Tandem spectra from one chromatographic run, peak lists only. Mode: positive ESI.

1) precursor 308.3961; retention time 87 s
"mass","int [%]"
"126.0947","100"
"127.0823","7"
"136.8312","2"
"152.1071","22"
"177.1465","9"
"183.0220","13"
"288.1650","4"
"295.8346","11"

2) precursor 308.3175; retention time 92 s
"mass","int [%]"
"117.0525","7"
"119.1115","5"
"122.9897","6"
"126.0980","100"
"127.0922","17"
"137.0534","7"
"147.1157","10"
"149.0832","2"
"165.0839","2"
"168.0837","4"
"168.8646","3"
"176.9306","6"
"183.0158","14"
"188.9268","3"
"208.9237","1"
"222.9906","12"
"226.9902","5"
"233.0209","3"
"235.0841","9"
"236.9276","7"
"246.9543","17"
"270.8351","2"
"271.1688","9"
"272.0529","7"
"279.0518","2"
"279.8966","4"
"281.1156","7"
"289.9284","5"
"290.1320","14"
"291.1473","16"

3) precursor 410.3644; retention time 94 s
"mass","int [%]"
"118.0521","7"
"134.1150","8"
"159.9906","15"
"162.1687","25"
"189.0217","17"
"190.0189","46"
"191.0038","11"
"226.1156","8"
"235.0849","8"
"235.8969","7"
"261.0843","10"
"271.3165","8"
"279.9895","9"
"283.1169","100"
"283.3039","32"
"284.1049","42"
"287.9115","15"
"288.2758","10"
"289.0072","45"
"305.0219","10"
"310.1472","8"
"320.0532","6"
"335.9603","20"
"344.0215","9"
"346.1467","12"
"364.9699","14"
"366.3522","20"
"374.1423","45"
"374.2980","9"
"380.1467","6"
"381.9290","8"
"383.1044","17"
"387.7087","7"
"390.7088","7"
"393.0437","24"
"394.1729","27"

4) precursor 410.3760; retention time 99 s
"mass","int [%]"
"134.1468","5"
"146.8965","4"
"162.0770","32"
"162.9907","7"
"185.1779","8"
"189.9974","22"
"190.1586","13"
"195.1154","4"
"229.0531","5"
"239.1781","4"
"239.9905","4"
"246.0529","4"
"267.1755","6"
"277.1776","8"
"281.0542","5"
"283.1877","100"
"284.2310","52"
"288.8870","18"
"289.7415","11"
"318.9593","10"
"320.1777","6"
"324.0529","4"
"339.7091","5"
"340.0184","8"
"341.3453","3"
"350.1776","3"
"350.3693","6"
"355.1152","3"
"360.4286","4"
"367.0520","2"
"368.3395","7"
"374.1428","13"
"378.8643","11"
"384.9678","8"
"393.2177","14"
"401.3027","5"

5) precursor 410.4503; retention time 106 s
"mass","int [%]"
"134.1108","20"
"143.9903","5"
"145.1149","2"
"157.0215","9"
"162.0786","10"
"183.0141","15"
"184.9904","5"
"190.0020","100"
"191.1591","18"
"193.9594","6"
"207.0219","17"
"233.0532","7"
"243.0838","3"
"283.1263","94"
"284.1561","31"
"289.0062","22"
"289.8112","2"
"290.9903","6"
"296.2415","14"
"303.1785","4"
"304.0844","17"
"304.7431","4"
"314.0532","6"
"321.0530","10"
"327.2092","15"
"351.0206","3"
"352.2096","14"
"366.0218","5"
"369.0220","9"
"373.1465","4"
"374.1097","20"
"381.2716","13"
"389.6783","5"
"390.8707","26"
"397.0842","6"
"406.7416","4"

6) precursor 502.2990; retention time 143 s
"mass","int [%]"
"239.0171","8"
"259.8009","5"
"301.9811","79"
"302.9869","15"
"303.9556","6"
"320.3665","12"
"320.6946","9"
"320.9642","5"
"321.3740","9"
"321.8046","18"
"322.0885","8"
"323.0477","50"
"324.0804","13"
"324.9638","8"
"325.3120","4"
"327.7673","5"
"329.0166","8"
"336.9907","5"
"346.7581","4"
"347.3357","4"
"347.6796","4"
"348.0755","15"
"348.3666","17"
"348.9339","4"
"371.8506","4"
"372.8707","6"
"373.2622","6"
"403.0381","14"
"404.0461","5"
"421.1226","100"
"422.1105","23"
"423.1031","10"
"439.1108","58"
"440.0714","12"
"441.7844","5"
"484.9197","5"

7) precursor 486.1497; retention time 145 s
"mass","int [%]"
"276.9597","2"
"285.0001","29"
"286.0208","45"
"286.9885","11"
"288.0172","13"
"307.0654","58"
"307.6783","2"
"308.0501","33"
"309.0891","6"
"321.1136","3"
"323.0774","14"
"324.9669","2"
"327.9067","3"
"328.7299","2"
"330.1278","3"
"332.7105","2"
"334.1162","3"
"352.9905","2"
"354.1209","9"
"355.1437","5"
"387.0520","2"
"403.1293","2"
"405.1512","2"
"407.0764","4"
"421.0962","23"
"422.1159","19"
"422.4369","5"
"423.0507","41"
"424.0165","7"
"425.0919","3"
"438.1798","3"
"439.0784","100"
"440.0730","19"
"440.4848","4"
"440.9710","4"
"469.0510","3"

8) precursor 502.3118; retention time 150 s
"mass","int [%]"
"222.9597","4"
"238.9858","9"
"256.3229","8"
"256.8509","6"
"257.8445","6"
"302.0069","71"
"302.9609","9"
"320.2224","6"
"320.9186","17"
"321.1450","3"
"321.8033","5"
"322.1030","5"
"322.6644","6"
"323.0320","77"
"323.7955","4"
"324.0112","5"
"324.3672","5"
"325.0072","6"
"328.3150","4"
"347.7571","4"
"348.0965","10"
"350.0309","3"
"352.8914","6"
"355.1089","3"
"371.3836","3"
"403.1274","19"
"404.0837","5"
"418.9264","5"
"421.1091","100"
"422.0936","28"
"423.0767","11"
"439.1060","74"
"439.8145","5"
"440.1446","11"
"456.9258","9"
"464.9281","3"

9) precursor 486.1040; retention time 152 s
"mass","int [%]"
"243.2664","3"
"285.0342","28"
"286.0402","62"
"287.0389","15"
"287.9885","3"
"288.9783","4"
"304.1145","3"
"307.0075","82"
"308.1039","18"
"309.1039","12"
"310.9471","3"
"321.0710","3"
"323.0162","17"
"324.1401","6"
"326.1492","4"
"328.2519","2"
"328.9132","4"
"329.3777","3"
"329.8392","5"
"330.2866","5"
"331.2040","3"
"344.9317","3"
"352.9804","3"
"354.2224","3"
"355.3142","3"
"405.0321","8"
"421.0779","31"
"422.1461","15"
"422.5151","4"
"423.1085","58"
"424.1024","12"
"438.1830","8"
"438.4951","3"
"439.1178","100"
"440.0397","17"
"441.0334","4"

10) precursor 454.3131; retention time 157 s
"mass","int [%]"
"239.7781","5"
"251.9594","9"
"253.0072","9"
"255.1647","30"
"269.0530","15"
"277.9307","9"
"306.2703","4"
"307.0527","42"
"309.2094","8"
"309.9595","9"
"320.9904","12"
"322.0533","10"
"333.0220","13"
"340.0019","19"
"345.3662","5"
"352.0215","5"
"352.8423","13"
"353.6738","13"
"354.0283","100"
"355.0978","13"
"369.8654","5"
"371.8027","7"
"375.1107","5"
"375.3695","22"
"382.8041","6"
"390.6828","9"
"407.1305","27"
"410.0219","18"
"412.1178","26"
"418.0785","15"
"419.2094","9"
"429.3058","21"
"434.1809","5"
"434.8739","5"
"437.0844","16"
"438.7720","16"

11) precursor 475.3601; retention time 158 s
"mass","int [%]"
"274.1779","9"
"274.9908","14"
"291.1732","4"
"309.0665","22"
"323.0056","30"
"339.0723","25"
"339.9905","12"
"350.6667","1"
"353.1453","7"
"360.0533","21"
"372.8033","18"
"387.1466","14"
"401.0840","11"
"403.0221","19"
"411.2095","15"
"413.1195","16"
"416.2716","23"
"418.3343","23"
"421.1496","40"
"434.2393","7"
"438.9482","100"
"439.2686","42"
"439.9377","9"
"441.0836","7"
"447.7714","13"
"456.9868","27"
"460.7096","4"
"464.9885","5"

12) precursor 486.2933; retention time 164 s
"mass","int [%]"
"205.1165","17"
"205.9590","24"
"285.9910","39"
"286.1595","11"
"287.9364","15"
"297.6794","15"
"304.2337","33"
"305.1211","22"
"305.7413","26"
"306.0942","35"
"307.0347","99"
"308.9753","25"
"323.1127","40"
"323.8663","40"
"327.1782","35"
"338.9323","42"
"354.3923","17"
"356.1155","11"
"367.1470","28"
"373.0278","26"
"381.9906","12"
"406.0844","22"
"421.4916","24"
"421.8394","22"
"422.1382","16"
"423.0027","100"
"425.0841","13"
"427.1027","21"
"438.9727","20"
"439.2037","19"
"445.2776","13"
"446.3031","12"
"447.3035","28"
"450.6781","17"
"466.7746","20"
"469.0530","24"

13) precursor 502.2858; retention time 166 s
"mass","int [%]"
"256.8962","17"
"269.9278","17"
"277.8029","19"
"292.9594","35"
"299.0221","28"
"301.1335","24"
"301.9261","78"
"302.0367","18"
"302.8881","39"
"307.3129","20"
"322.3553","34"
"322.9838","100"
"323.9285","18"
"325.8293","28"
"341.7413","20"
"348.1163","30"
"352.1153","24"
"355.7648","19"
"356.0288","15"
"357.0533","23"
"373.1472","22"
"421.0489","73"
"423.0526","20"
"424.0844","16"
"437.0219","25"
"439.0930","22"
"439.8339","17"
"445.3969","19"
"446.9597","16"
"455.4280","19"
"455.9588","15"
"461.7094","25"
"462.9282","24"
"466.2078","32"
"468.1467","26"
"473.1157","30"

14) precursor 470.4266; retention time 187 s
"mass","int [%]"
"224.0086","2"
"245.2437","2"
"258.9507","3"
"286.0144","100"
"286.9955","16"
"288.0758","5"
"303.9765","3"
"304.8565","6"
"305.1977","11"
"306.0873","7"
"306.8775","11"
"307.3223","7"
"307.7096","3"
"310.1194","2"
"315.1282","3"
"317.7092","3"
"323.0843","5"
"324.7151","3"
"328.9163","4"
"329.3437","8"
"329.6891","16"
"330.0974","18"
"371.1080","7"
"388.6741","2"
"389.0612","36"
"390.1658","6"
"391.1790","3"
"407.0962","9"
"423.1056","11"
"424.1625","3"
"425.0468","4"
"426.0919","3"
"433.2958","3"
"435.1967","3"
"452.0632","2"
"453.0846","3"

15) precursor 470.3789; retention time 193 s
"mass","int [%]"
"241.1467","2"
"243.2418","2"
"258.8991","2"
"270.0319","4"
"286.0358","100"
"286.9716","12"
"288.0078","4"
"290.1225","2"
"305.1351","10"
"305.9037","10"
"307.1949","7"
"308.0730","4"
"308.3443","5"
"309.3494","3"
"310.0157","6"
"310.8653","2"
"311.6990","3"
"329.1021","5"
"329.8810","29"
"330.2000","5"
"330.6831","8"
"336.1293","2"
"351.1307","2"
"363.1156","4"
"371.1212","4"
"388.8250","4"
"389.0775","17"
"389.1944","2"
"390.0865","3"
"407.2039","4"
"423.0762","9"
"425.1331","4"
"432.0593","2"
"433.0715","3"
"440.1781","3"
"452.0531","2"

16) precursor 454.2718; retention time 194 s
"mass","int [%]"
"269.0049","20"
"270.0341","100"
"271.0103","26"
"271.9910","18"
"272.2007","15"
"274.2105","6"
"288.9432","5"
"289.9029","5"
"291.2931","5"
"307.1412","6"
"311.3215","6"
"312.2148","6"
"314.8987","4"
"324.9019","5"
"333.0593","4"
"334.3031","5"
"338.1157","5"
"341.3057","6"
"368.8655","6"
"372.0533","4"
"373.1012","25"
"374.0742","7"
"389.1073","54"
"390.0605","21"
"391.1301","14"
"401.4906","5"
"406.8454","4"
"407.1087","4"
"410.0787","4"
"417.1856","14"
"430.1539","4"
"435.1248","21"
"436.0141","4"
"436.3217","6"
"436.8839","5"
"438.1935","8"

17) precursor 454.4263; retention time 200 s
"mass","int [%]"
"139.1782","14"
"215.2078","46"
"226.0219","11"
"243.9905","28"
"255.0217","13"
"255.9284","12"
"268.9931","16"
"270.0178","94"
"271.0086","23"
"272.0883","100"
"293.9910","15"
"294.2779","14"
"296.1943","15"
"303.3658","12"
"310.1469","24"
"311.3163","14"
"314.1733","17"
"357.0384","20"
"373.0998","33"
"374.9310","13"
"375.1239","15"
"389.1249","21"
"390.9286","14"
"394.2091","11"
"407.0205","32"
"410.0739","19"
"412.3656","14"
"415.0843","18"
"417.2113","22"
"419.0139","14"
"420.2067","14"
"430.7808","22"
"435.1245","23"
"437.0001","36"
"438.1173","14"
"448.6781","29"

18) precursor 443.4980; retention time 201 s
"mass","int [%]"
"147.1157","18"
"151.0961","44"
"162.1467","21"
"229.0842","19"
"229.8652","16"
"230.1075","21"
"231.0453","32"
"244.1180","96"
"245.1801","33"
"296.8965","17"
"307.0840","16"
"310.2765","24"
"326.9907","16"
"342.2092","30"
"346.0464","32"
"351.9824","43"
"353.0532","18"
"358.8389","64"
"361.0219","22"
"365.0164","22"
"372.9838","24"
"373.1420","21"
"378.1155","15"
"380.7201","16"
"386.0220","17"
"389.0757","100"
"389.3225","16"
"391.0859","25"
"399.1850","74"
"405.9848","18"
"409.0731","82"
"424.0533","18"
"424.2682","21"
"425.1098","20"
"425.4518","74"
"426.2435","18"

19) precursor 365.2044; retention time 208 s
"mass","int [%]"
"123.9906","94"
"133.0531","30"
"136.9907","14"
"152.0219","33"
"157.0793","10"
"165.1146","9"
"189.1783","56"
"193.0842","29"
"195.9592","15"
"236.9585","9"
"252.0729","3"
"265.9591","46"
"272.1336","100"
"273.0468","39"
"290.9270","9"
"292.1159","63"
"298.8970","44"
"303.1155","31"
"312.8862","2"
"320.0724","3"
"321.2084","8"
"321.6781","53"
"329.0798","5"
"330.2676","58"
"343.8669","15"
"345.1042","3"
"345.9582","8"
"348.2091","26"
"349.2264","6"
"350.9147","39"
"351.0970","10"
"351.7843","23"
"352.1516","9"

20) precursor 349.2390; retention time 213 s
"mass","int [%]"
"205.0688","100"
"206.2080","24"
"210.7785","16"
"211.0858","58"
"223.1154","99"
"249.0521","17"
"261.1447","25"
"268.0221","59"
"270.0533","36"
"312.9278","24"
"313.1194","48"
"330.0221","46"
"331.1962","98"

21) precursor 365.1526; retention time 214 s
"mass","int [%]"
"178.0842","57"
"179.9911","25"
"183.0844","28"
"185.0843","51"
"189.9541","11"
"218.9186","36"
"251.1157","96"
"259.2720","44"
"265.1469","59"
"283.9590","43"
"290.0220","90"
"290.8350","27"
"301.0833","23"
"305.0522","15"
"308.0834","14"
"312.2086","30"
"318.0838","38"
"319.8344","48"
"320.0583","59"
"333.1762","25"
"342.6747","7"
"344.9595","81"
"347.1134","100"
"348.2407","99"
"349.1147","23"
"349.7716","24"
"362.7095","51"

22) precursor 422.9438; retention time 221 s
"mass","int [%]"
"155.0218","15"
"166.9907","17"
"219.1778","16"
"220.8656","20"
"223.0424","42"
"237.0224","6"
"239.0557","18"
"240.9583","5"
"253.8955","4"
"259.0532","13"
"267.1783","15"
"272.1156","8"
"284.2091","5"
"294.2393","6"
"296.0532","5"
"306.9591","9"
"311.0847","9"
"320.8970","24"
"321.9905","15"
"325.2093","20"
"335.0055","57"
"339.0220","5"
"339.2119","11"
"358.1781","16"
"375.0844","24"
"378.0122","19"
"386.0701","10"
"387.1159","7"
"387.9907","13"
"393.2718","11"
"403.8340","5"
"404.1216","100"
"405.0602","24"
"405.9901","8"
"407.0218","14"
"409.0531","15"

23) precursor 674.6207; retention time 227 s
"mass","int [%]"
"198.8657","4"
"244.0770","31"
"278.1154","3"
"332.0016","4"
"347.0088","4"
"349.0366","68"
"350.1206","9"
"352.1326","19"
"353.0219","4"
"411.9300","3"
"431.1605","4"
"457.0529","3"
"491.1404","6"
"492.0736","6"
"493.3919","4"
"504.1282","100"
"505.1827","41"
"540.2017","4"
"554.1919","5"
"556.0315","7"
"559.1216","8"
"576.8972","4"
"582.4023","10"
"583.0749","5"
"583.3097","4"
"598.0228","5"
"609.9831","7"
"612.0903","6"
"623.4908","5"
"626.9980","6"
"628.3052","3"
"632.3987","5"
"638.2024","6"
"640.0096","6"
"657.8668","5"
"660.9597","3"

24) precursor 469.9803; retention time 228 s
"mass","int [%]"
"211.0845","24"
"218.1168","37"
"221.9284","19"
"228.0217","23"
"252.0831","10"
"269.9762","39"
"284.9788","100"
"285.7139","21"
"286.0954","23"
"289.0194","21"
"304.3029","18"
"308.1153","13"
"309.1062","57"
"313.0550","13"
"330.1376","17"
"331.8347","28"
"339.9939","14"
"360.2094","20"
"370.0529","17"
"371.7715","20"
"386.9555","16"
"389.2092","12"
"390.0218","11"
"406.1159","22"
"406.9282","13"
"408.0220","26"
"408.3411","14"
"425.1949","43"
"434.0961","80"
"439.1156","12"
"451.0302","26"
"451.2099","16"
"452.1169","38"
"453.2337","30"
"453.8342","10"
"468.1561","100"

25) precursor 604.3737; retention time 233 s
"mass","int [%]"
"197.1625","7"
"209.1156","3"
"226.9869","7"
"229.0083","2"
"233.0648","5"
"245.0902","4"
"261.1488","3"
"275.1367","3"
"326.1204","21"
"327.0916","6"
"342.0860","4"
"344.0361","2"
"346.9875","2"
"347.9792","3"
"354.9593","2"
"360.0616","10"
"360.3064","4"
"361.1354","4"
"372.1148","4"
"420.1076","4"
"426.0256","4"
"441.1833","7"
"442.1659","2"
"443.0933","5"
"461.2054","15"
"462.1648","5"
"471.1609","4"
"472.1363","2"
"489.1528","100"
"490.2091","24"
"491.1969","4"
"507.1473","4"
"537.8345","3"
"568.8835","3"
"580.6504","3"
"586.2073","2"

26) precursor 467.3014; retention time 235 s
"mass","int [%]"
"182.0529","11"
"207.1294","39"
"213.0530","25"
"240.9586","11"
"243.2798","10"
"244.2729","41"
"245.0218","7"
"248.9906","8"
"261.7113","6"
"268.9908","15"
"283.0785","42"
"284.1156","7"
"290.9602","6"
"306.9322","10"
"311.1790","10"
"337.1310","12"
"346.3031","15"
"351.3030","10"
"368.0234","18"
"405.1073","56"
"407.9282","16"
"411.1461","7"
"417.0673","11"
"421.0904","14"
"422.2101","17"
"423.1340","100"
"423.4096","21"
"432.1466","12"
"433.1463","10"
"434.1471","27"
"448.0848","6"
"448.8199","39"
"449.1267","13"
"449.9128","25"
"450.1668","6"
"451.0947","71"

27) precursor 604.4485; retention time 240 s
"mass","int [%]"
"201.0218","4"
"227.0527","3"
"261.0773","3"
"291.0846","5"
"317.0252","4"
"326.0820","18"
"342.0999","3"
"360.1170","6"
"390.1772","3"
"410.2407","6"
"420.1151","7"
"423.0360","7"
"441.1306","4"
"459.2781","4"
"461.1847","17"
"463.9279","4"
"472.2410","3"
"482.4290","4"
"489.1759","100"
"490.2159","8"
"506.1783","3"
"507.1637","13"
"522.1947","5"
"523.1991","3"
"529.3035","6"
"542.9893","5"
"553.9451","5"
"556.8617","5"
"557.8702","5"
"558.9014","6"
"564.8391","7"
"566.9290","4"
"567.9361","8"
"573.3342","6"
"584.9172","4"
"585.1660","4"

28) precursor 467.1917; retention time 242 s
"mass","int [%]"
"213.1973","21"
"221.0966","36"
"239.0049","50"
"240.0257","25"
"240.8934","15"
"257.1204","23"
"259.0278","23"
"261.9695","14"
"284.0266","41"
"285.0139","14"
"286.0377","64"
"301.9984","80"
"303.0087","66"
"304.0206","64"
"304.7169","52"
"305.0898","55"
"305.8745","35"
"306.0742","21"
"306.9952","14"
"307.3344","15"
"309.2576","16"
"323.2104","25"
"324.3208","14"
"325.7260","22"
"326.0063","13"
"327.3354","20"
"327.7517","39"
"328.2852","13"
"329.1226","13"
"403.1105","28"
"405.1377","100"
"406.0956","18"
"421.1168","83"
"422.1206","20"
"447.9005","20"
"449.0736","25"

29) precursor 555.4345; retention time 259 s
"mass","int [%]"
"180.0220","27"
"262.9875","54"
"326.0264","44"
"327.1157","29"
"352.0316","35"
"376.4593","32"
"390.1274","39"
"393.1155","42"
"411.7144","29"
"446.4652","24"
"455.0529","25"
"466.9881","43"
"472.9311","25"
"478.2583","78"
"493.0225","40"
"494.2607","36"
"494.8032","26"
"510.0804","44"
"511.2297","73"
"512.0242","30"
"517.0646","48"
"518.1364","71"
"520.1079","67"
"521.1278","58"
"522.4468","80"
"525.8775","44"
"534.5856","25"
"535.9187","32"
"536.1586","29"
"537.0034","36"
"537.2273","29"
"538.0349","100"
"538.2150","25"
"538.9820","37"
"543.7479","31"
"547.1823","39"

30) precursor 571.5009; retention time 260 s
"mass","int [%]"
"217.9284","35"
"238.8971","24"
"332.0217","34"
"349.0751","100"
"350.3970","31"
"369.0228","18"
"386.0844","19"
"386.9125","18"
"390.0530","19"
"408.9597","19"
"426.9910","22"
"439.0866","18"
"462.3343","24"
"473.3344","20"
"477.3184","34"
"481.1156","21"
"482.2507","32"
"490.2093","19"
"490.9699","24"
"491.4594","21"
"498.3033","22"
"500.0308","22"
"507.0020","35"
"512.0402","25"
"527.9941","28"
"531.1494","19"
"534.1486","32"
"534.9659","23"
"535.9738","20"
"537.0793","41"
"538.9598","20"
"545.9595","32"
"552.0103","43"
"553.3128","38"
"554.7244","23"
"555.2676","24"

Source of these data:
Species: Fungi
Mass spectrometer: amaZon X
Preparation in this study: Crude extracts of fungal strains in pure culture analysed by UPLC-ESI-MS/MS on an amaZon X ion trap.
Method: UPLC-ESI-MS/MS, amaZon X
Material: crude extract of pure fungal culture
Setting: root endosphere isolate
Data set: Metabolomics-based chemotaxonomy of root endophytic fungi - UPLC-ESI-MS/MS dataset
Repository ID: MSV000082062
